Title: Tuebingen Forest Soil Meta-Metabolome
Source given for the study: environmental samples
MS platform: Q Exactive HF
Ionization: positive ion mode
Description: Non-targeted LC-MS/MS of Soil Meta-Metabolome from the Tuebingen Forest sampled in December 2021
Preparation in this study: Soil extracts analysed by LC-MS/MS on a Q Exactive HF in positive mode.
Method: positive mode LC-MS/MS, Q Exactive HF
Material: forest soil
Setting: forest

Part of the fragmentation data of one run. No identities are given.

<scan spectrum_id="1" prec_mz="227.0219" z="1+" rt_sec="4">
<mz>55.0548 57.0704 69.0701 71.0859 81.0705 83.0859 93.0696 97.1013 116.1069 119.0860 131.0846 143.0851 156.8131 171.0800</mz>
<I>56 94 100 44 39 68 37 34 46 35 40 49 41 35</I>
</scan>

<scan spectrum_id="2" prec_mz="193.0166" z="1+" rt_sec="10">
<mz>57.0707 81.0706 89.0600 93.0704 95.0858 107.0857 109.1016 121.1013 133.1011 135.1168 149.0598 149.0962 167.0552 193.0166</mz>
<I>72 59 63 57 54 62 57 72 70 63 58 58 100 77</I>
</scan>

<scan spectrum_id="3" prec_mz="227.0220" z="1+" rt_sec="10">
<mz>55.0550 57.0339 57.0705 67.0549 69.0705 71.0861 81.0703 83.0861 95.0859 97.1014 105.0699 109.1016 148.9929 157.1012</mz>
<I>55 33 100 36 90 45 43 54 36 34 37 47 31 32</I>
</scan>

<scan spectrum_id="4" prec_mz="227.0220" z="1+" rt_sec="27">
<mz>55.0548 56.0504 57.0704 69.0704 71.0863 79.9248 81.0700 83.0858 97.1014 102.0914 116.1077 125.1092 131.0842 171.0804</mz>
<I>83 38 95 100 49 35 35 43 51 44 36 32 33 32</I>
</scan>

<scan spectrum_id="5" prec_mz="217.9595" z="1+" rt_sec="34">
<mz>57.0341 73.0474 86.0604 91.0579 152.0318 176.9330 194.9434 195.9435 196.9400 198.0240 200.0531 203.1423 212.9542 217.9592</mz>
<I>7 21 6 18 7 19 100 12 14 5 26 8 8 20</I>
</scan>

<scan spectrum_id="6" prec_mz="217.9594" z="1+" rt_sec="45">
<mz>57.0341 73.0473 86.0603 91.0575 126.0160 152.0312 176.9328 194.9435 195.9442 196.9407 200.0527 203.1426 212.9535 217.9589</mz>
<I>9 15 8 10 6 8 18 100 15 13 35 8 8 16</I>
</scan>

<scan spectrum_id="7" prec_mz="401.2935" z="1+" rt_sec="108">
<mz>57.0082 74.0970 183.1617 218.2210 218.2469 303.3374</mz>
<I>4 100 6 10 15 6</I>
</scan>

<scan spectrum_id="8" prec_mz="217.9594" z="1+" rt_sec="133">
<mz>57.0341 73.0472 90.9768 91.0575 152.0317 174.9842 176.9326 194.9436 195.9428 196.9390 200.0527 203.1426 212.9539 217.9591</mz>
<I>8 12 12 9 8 7 14 100 12 14 30 12 10 22</I>
</scan>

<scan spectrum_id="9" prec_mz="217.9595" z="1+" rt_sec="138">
<mz>57.0342 73.0472 86.0604 90.9771 91.0579 176.9327 194.9433 195.9429 196.9389 198.0236 200.0531 203.1433 212.9538 217.9596</mz>
<I>6 8 5 8 9 13 100 12 11 7 24 6 7 22</I>
</scan>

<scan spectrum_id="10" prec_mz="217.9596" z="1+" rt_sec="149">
<mz>57.0342 73.0473 90.9769 91.0579 109.1014 152.0318 176.9327 194.9435 195.9429 196.9397 200.0521 203.1425 212.9537 217.9595</mz>
<I>8 14 15 9 5 7 13 100 14 7 25 8 6 22</I>
</scan>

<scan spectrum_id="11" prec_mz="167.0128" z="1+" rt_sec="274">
<mz>80.9457 81.0701 84.9602 93.0576 98.9561 102.9706 107.0857 109.0647 116.9664 128.9506 139.9821 144.9606 146.9609 154.9694</mz>
<I>6 4 100 5 4 11 5 4 22 6 18 8 4 5</I>
</scan>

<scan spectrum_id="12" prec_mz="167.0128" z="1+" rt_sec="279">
<mz>57.0453 80.9455 84.9602 92.0499 93.0576 102.9706 107.0860 116.9663 125.9862 128.9510 139.9820 144.9612 146.9608 154.9691</mz>
<I>4 6 100 5 4 11 7 20 4 6 16 8 4 4</I>
</scan>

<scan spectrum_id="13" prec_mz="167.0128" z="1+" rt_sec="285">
<mz>57.0454 57.0705 80.9454 81.0703 84.9602 93.0578 102.9706 107.0859 116.9663 128.9507 139.9819 144.9613 146.9612 154.9691</mz>
<I>5 4 4 4 100 4 11 5 17 6 18 7 6 4</I>
</scan>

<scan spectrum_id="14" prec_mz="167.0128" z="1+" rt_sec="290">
<mz>57.0453 80.9455 84.9602 92.0496 93.0575 102.9707 107.0859 116.9663 125.9861 128.9509 139.9821 144.9609 146.9609 154.9692</mz>
<I>4 5 100 4 4 10 7 18 3 7 17 10 3 4</I>
</scan>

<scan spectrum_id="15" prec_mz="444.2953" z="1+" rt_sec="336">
<mz>57.0706 64.9781 73.0474 74.0969 91.0578 104.1360 248.0390 297.1868 359.0282 360.0329 421.1412</mz>
<I>10 8 18 100 15 5 5 6 7 6 6</I>
</scan>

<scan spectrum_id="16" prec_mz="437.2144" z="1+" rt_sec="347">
<mz>57.0705 70.0658 74.0970 75.1005 127.0419 175.1086 175.9661 205.1191 206.1235 262.1541 321.8995 322.3694</mz>
<I>9 3 100 4 3 3 2 17 3 10 2 2</I>
</scan>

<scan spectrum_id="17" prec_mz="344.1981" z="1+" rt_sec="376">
<mz>74.0969 80.9483 95.0858 107.0854 209.0959 227.1067 228.1096 269.1533 269.1827 270.1568 284.1754 285.1844 297.1475 298.1516</mz>
<I>10 2 3 2 2 32 7 100 3 20 4 5 10 2</I>
</scan>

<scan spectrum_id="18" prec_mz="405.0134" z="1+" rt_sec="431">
<mz>57.0706 74.0970 90.9771 171.1168 303.0657 361.1746 379.1855</mz>
<I>8 100 23 3 2 5 10</I>
</scan>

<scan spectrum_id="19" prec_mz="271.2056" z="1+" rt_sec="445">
<mz>71.0496 81.0705 88.0759 95.0858 106.0864 109.1014 145.1009 147.1166 159.1166 185.1326 197.1319 199.1477 253.1944 271.2050</mz>
<I>43 45 65 48 46 50 51 78 48 67 58 58 53 100</I>
</scan>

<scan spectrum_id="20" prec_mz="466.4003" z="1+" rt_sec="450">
<mz>57.0706 74.0970 75.1001 107.0859 109.1016 119.0853 121.1013 133.1011 149.1317 163.1479 187.1481 257.2262 316.2630 317.2661</mz>
<I>10 100 5 4 5 5 4 7 4 4 4 17 24 6</I>
</scan>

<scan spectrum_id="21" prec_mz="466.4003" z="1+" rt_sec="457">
<mz>57.0706 58.0658 74.0970 80.9482 95.0861 100.0761 101.0791 109.1013 191.1794 192.1830 217.1954 235.2057 257.2262 334.2721</mz>
<I>8 43 92 5 4 100 6 4 61 9 8 21 11 5</I>
</scan>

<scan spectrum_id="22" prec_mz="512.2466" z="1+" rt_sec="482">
<mz>56.9147 74.0970 89.0600 180.0629 241.1042 294.1310 355.1725 355.2236 356.1762 412.1942 413.1974 455.2242 456.2290 512.2464</mz>
<I>3 8 2 3 9 5 45 2 8 9 2 10 2 100</I>
</scan>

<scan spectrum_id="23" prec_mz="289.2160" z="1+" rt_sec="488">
<mz>81.0704 90.9771 95.0859 105.0700 109.1016 119.0855 121.1011 133.1012 147.1167 159.1166 161.1322 163.1113 173.1326 289.2148</mz>
<I>41 42 55 62 33 49 32 75 97 31 39 38 31 100</I>
</scan>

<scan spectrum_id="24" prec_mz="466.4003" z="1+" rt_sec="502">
<mz>57.0706 58.0658 74.0970 100.0761 101.0795 191.1794 192.1829 217.1949 235.2055 236.2087</mz>
<I>4 44 38 100 5 57 9 8 21 4</I>
</scan>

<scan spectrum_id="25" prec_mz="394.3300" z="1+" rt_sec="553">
<mz>57.0705 74.0970 75.1002 81.0704 93.0703 95.0858 133.1013 135.1170 147.1167 187.0754 394.3287</mz>
<I>10 100 4 4 2 3 2 2 2 2 53</I>
</scan>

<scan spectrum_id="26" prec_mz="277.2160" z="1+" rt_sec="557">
<mz>81.0704 93.0702 95.0859 107.0858 109.1014 119.0856 121.1014 123.1170 133.1012 135.1167 173.1324 189.1637 191.1792 277.2148</mz>
<I>44 39 65 44 50 29 62 59 28 39 60 57 100 51</I>
</scan>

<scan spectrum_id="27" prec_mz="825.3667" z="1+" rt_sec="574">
<mz>74.0970 135.0417 153.0522 247.0940 248.0973 265.1045 266.1081 359.1462 360.1497 377.1567 471.1982 472.2009 489.2091 583.2500</mz>
<I>9 74 35 100 13 68 9 65 13 23 19 6 10 5</I>
</scan>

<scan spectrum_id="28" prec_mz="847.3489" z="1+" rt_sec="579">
<mz>62.9824 74.0970 81.0703 95.0858 104.9925 105.0702 107.0856 109.1013 113.0597 121.1010 157.0234 175.0341 176.0380 287.0865</mz>
<I>12 19 5 4 5 3 5 4 4 4 18 100 8 4</I>
</scan>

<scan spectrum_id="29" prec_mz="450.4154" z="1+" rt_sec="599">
<mz>57.0706 74.0970 75.1002 81.0705 89.0601 95.0859 109.1015 133.0862 133.1013 147.0808 161.0964 173.1325 315.1954 316.1983</mz>
<I>12 100 4 3 5 3 3 3 4 3 5 4 19 4</I>
</scan>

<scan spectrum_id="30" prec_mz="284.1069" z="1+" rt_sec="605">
<mz>60.0813 81.0704 95.0861 109.1015 121.1013 123.1168 131.0856 133.1011 147.0804 149.0958 157.1009 175.1117 197.1318 284.1071</mz>
<I>2 2 2 2 2 2 2 2 2 2 1 2 2 100</I>
</scan>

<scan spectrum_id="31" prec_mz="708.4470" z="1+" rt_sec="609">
<mz>57.0706 58.0658 74.0970 75.1002 236.1491 253.1588 267.1743 268.1782 472.3626 474.3785</mz>
<I>13 2 100 3 13 2 5 2 3 4</I>
</scan>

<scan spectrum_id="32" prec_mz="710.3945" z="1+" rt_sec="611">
<mz>57.0705 58.0658 74.0970 75.1003 81.0702 95.0859 144.1019 236.1490 237.1525 454.3512 472.3633 474.3782 475.3810 639.3714</mz>
<I>13 11 100 5 5 5 9 60 7 5 15 14 5 6</I>
</scan>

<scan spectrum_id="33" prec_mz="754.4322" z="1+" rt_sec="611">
<mz>57.0705 74.0970 75.1002 81.0704 173.1325 211.1487 253.1944 299.2001 333.1667 345.1669 347.1831 704.3973 736.4268 754.4323</mz>
<I>11 100 4 3 3 4 13 12 10 3 4 4 3 43</I>
</scan>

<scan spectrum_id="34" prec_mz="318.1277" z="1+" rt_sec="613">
<mz>95.0857 184.8892 220.0914 318.1275</mz>
<I>1 1 1 100</I>
</scan>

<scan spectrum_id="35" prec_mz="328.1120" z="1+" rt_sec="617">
<mz>82.0249 82.0311 149.0963 171.0805 175.1120 185.0959 189.1270 213.1275 227.1429 255.1741 269.1899 270.1930 328.1118</mz>
<I>1 1 1 2 1 1 1 1 3 1 7 1 100</I>
</scan>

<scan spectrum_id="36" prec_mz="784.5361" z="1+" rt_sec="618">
<mz>57.0706 74.0970 75.1002 133.1013 147.1167 165.0911 173.1323 227.1420 255.1744 269.1898 270.1941 287.1995 329.2114 330.2181</mz>
<I>12 100 4 3 3 9 3 4 7 17 3 3 5 8</I>
</scan>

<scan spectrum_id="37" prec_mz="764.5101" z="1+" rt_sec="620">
<mz>57.0706 74.0970 95.0858 161.0592 178.0991 227.1426 253.1586 269.1899 270.1935 303.1592 317.2113 328.2026 329.2100 346.2132</mz>
<I>14 100 5 5 10 9 8 28 8 12 6 6 11 8</I>
</scan>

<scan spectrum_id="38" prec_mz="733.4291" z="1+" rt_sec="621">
<mz>57.0706 58.0658 59.0737 60.0815 74.0970 81.0705 144.1019 162.1132 236.1492 325.1407 456.3682 474.3791 480.3689 498.3801</mz>
<I>10 16 4 5 62 4 16 5 100 7 13 39 8 13</I>
</scan>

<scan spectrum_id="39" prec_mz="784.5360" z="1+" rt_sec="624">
<mz>57.0705 74.0970 165.0909 175.1482 213.1276 223.1117 255.1745 269.1536 269.1894 270.1568 297.1484 329.1742 330.1784 344.1978</mz>
<I>12 100 5 6 4 6 6 40 4 9 14 19 4 13</I>
</scan>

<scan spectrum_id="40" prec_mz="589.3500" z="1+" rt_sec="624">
<mz>74.0970 203.0676 228.1479 243.1361 515.2756 516.2816 541.3283 542.3314 543.3356 556.3519 557.3550 558.3586 574.3622 589.3458</mz>
<I>17 5 4 5 17 10 64 26 5 100 46 9 5 5</I>
</scan>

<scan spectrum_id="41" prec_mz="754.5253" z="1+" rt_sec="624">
<mz>57.0706 74.0970 95.0859 121.1014 145.1012 146.1046 147.1171 217.0323 253.1950 299.2003 300.2039 301.2076</mz>
<I>4 33 2 2 25 3 2 3 3 100 24 3</I>
</scan>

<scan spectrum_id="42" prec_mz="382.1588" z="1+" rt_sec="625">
<mz>57.0703 74.0969 195.1036 208.1128 210.1270 228.1388 230.0688 230.0963 231.0998 382.1588</mz>
<I>1 7 4 4 5 3 2 72 12 100</I>
</scan>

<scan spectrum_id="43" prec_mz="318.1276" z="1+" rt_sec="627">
<mz>74.0968 303.1042 318.1274</mz>
<I>1 1 100</I>
</scan>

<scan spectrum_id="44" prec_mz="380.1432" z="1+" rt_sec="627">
<mz>57.0706 74.0970 89.0603 168.0808 181.0882 194.0958 195.1043 208.1119 209.1156 210.1276 211.1308 213.0659 228.1381 380.1435</mz>
<I>3 6 6 5 4 5 22 25 3 40 4 3 19 100</I>
</scan>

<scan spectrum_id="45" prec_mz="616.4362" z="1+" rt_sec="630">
<mz>57.0705 74.0970 75.1003 199.1117 213.1270 214.1350 215.1385 255.1743 269.1901 330.2180 331.2224</mz>
<I>9 75 3 10 6 100 17 8 2 10 3</I>
</scan>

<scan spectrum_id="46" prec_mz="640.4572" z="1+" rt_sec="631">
<mz>57.0706 74.0970 75.1002 95.0858 109.1017 191.1793 241.1221 297.1841 310.1916 351.2306 353.2470 366.2552 369.2440 534.3712</mz>
<I>14 100 4 3 3 4 3 6 2 3 7 3 4 6</I>
</scan>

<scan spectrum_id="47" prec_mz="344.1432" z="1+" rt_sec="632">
<mz>74.0971 86.0327 86.0393 165.0913 203.1068 285.1832 303.3301 329.1193 331.1356 344.1431</mz>
<I>3 1 1 1 1 1 1 1 1 100</I>
</scan>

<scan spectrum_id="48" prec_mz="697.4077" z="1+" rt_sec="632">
<mz>57.0706 60.0450 74.0970 81.0704 89.0601 95.0859 109.1014 121.1016 211.1484 216.8248 253.1951 299.2010 517.3281 697.4041</mz>
<I>12 5 100 4 3 5 5 4 5 4 12 4 4 5</I>
</scan>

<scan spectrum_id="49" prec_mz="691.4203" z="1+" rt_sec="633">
<mz>57.0706 74.0970 217.0444 269.1528 311.1648 329.2113 401.2486 477.3028 493.2946 583.3768 584.3828 632.3678 658.4233 659.4264</mz>
<I>13 100 8 7 14 10 9 8 15 20 10 6 14 8</I>
</scan>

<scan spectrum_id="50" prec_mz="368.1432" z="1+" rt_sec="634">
<mz>57.0706 73.0286 73.0474 74.0971 89.0606 91.0576 92.0329 92.0392 155.0844 285.0096 303.3196 303.3571 353.1232 368.1433</mz>
<I>1 1 1 6 1 2 1 1 1 1 1 1 1 100</I>
</scan>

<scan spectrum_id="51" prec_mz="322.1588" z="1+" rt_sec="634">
<mz>74.0971 166.2043 176.1486 187.8215 299.0620 303.3471 307.1351 309.1514 322.1590</mz>
<I>6 1 1 1 1 3 2 2 100</I>
</scan>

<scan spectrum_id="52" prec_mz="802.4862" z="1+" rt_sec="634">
<mz>57.0706 74.0970 75.1003 95.0860 107.0859 121.1014 145.1014 191.1804 253.1956 299.2002 300.2049</mz>
<I>12 100 5 2 2 2 3 2 2 14 3</I>
</scan>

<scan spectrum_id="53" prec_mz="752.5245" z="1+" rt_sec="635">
<mz>57.0706 74.0970 75.1004 147.1167 165.0911 171.0806 198.1037 199.1118 255.1745 269.1897 329.2103 330.2185 350.2236 351.2269</mz>
<I>11 100 4 3 14 3 11 11 6 4 4 7 15 4</I>
</scan>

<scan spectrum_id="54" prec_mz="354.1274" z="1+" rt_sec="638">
<mz>73.0472 74.0969 91.0575 354.1272</mz>
<I>1 2 1 100</I>
</scan>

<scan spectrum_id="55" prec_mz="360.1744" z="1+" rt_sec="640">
<mz>57.0706 74.0971 86.9097 89.0603 90.9771 98.9826 158.9643 174.0756 303.3306 344.1454 345.1543 346.1241 347.1308 360.1759</mz>
<I>3 18 2 6 55 3 21 2 7 8 7 8 10 100</I>
</scan>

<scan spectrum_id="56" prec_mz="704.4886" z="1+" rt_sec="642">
<mz>57.0706 74.0970 75.1002 165.0913 255.1740 256.1780 269.1897 315.1944 330.2185 331.2221</mz>
<I>9 100 5 2 12 3 2 2 14 3</I>
</scan>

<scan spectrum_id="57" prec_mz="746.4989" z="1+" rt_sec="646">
<mz>57.0706 74.0970 75.1003 135.1169 283.1691 299.1640 329.2112 431.2597 433.2006 448.2235 449.2314 450.2362 491.2787 492.2819</mz>
<I>11 100 4 2 4 3 2 3 3 3 11 4 22 10</I>
</scan>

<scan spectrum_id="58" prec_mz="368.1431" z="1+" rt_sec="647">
<mz>57.0704 73.0289 74.0971 79.0796 92.0330 285.0128 353.1210 354.1266 368.1437</mz>
<I>2 1 11 1 1 1 1 1 100</I>
</scan>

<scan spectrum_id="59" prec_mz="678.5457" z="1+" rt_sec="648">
<mz>57.0706 74.0970 75.1003 81.0702 83.0859 95.0859 109.1016 115.0865 191.1799 253.1945 299.2010 300.2055 307.2816</mz>
<I>11 100 4 2 2 2 3 7 5 3 11 2 2</I>
</scan>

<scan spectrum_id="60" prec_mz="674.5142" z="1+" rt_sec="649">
<mz>57.0705 74.0970 75.1002 95.0858 159.1165 191.1789 211.1480 253.1950 254.1970 299.2001 300.2041</mz>
<I>11 100 4 2 2 3 6 17 4 9 3</I>
</scan>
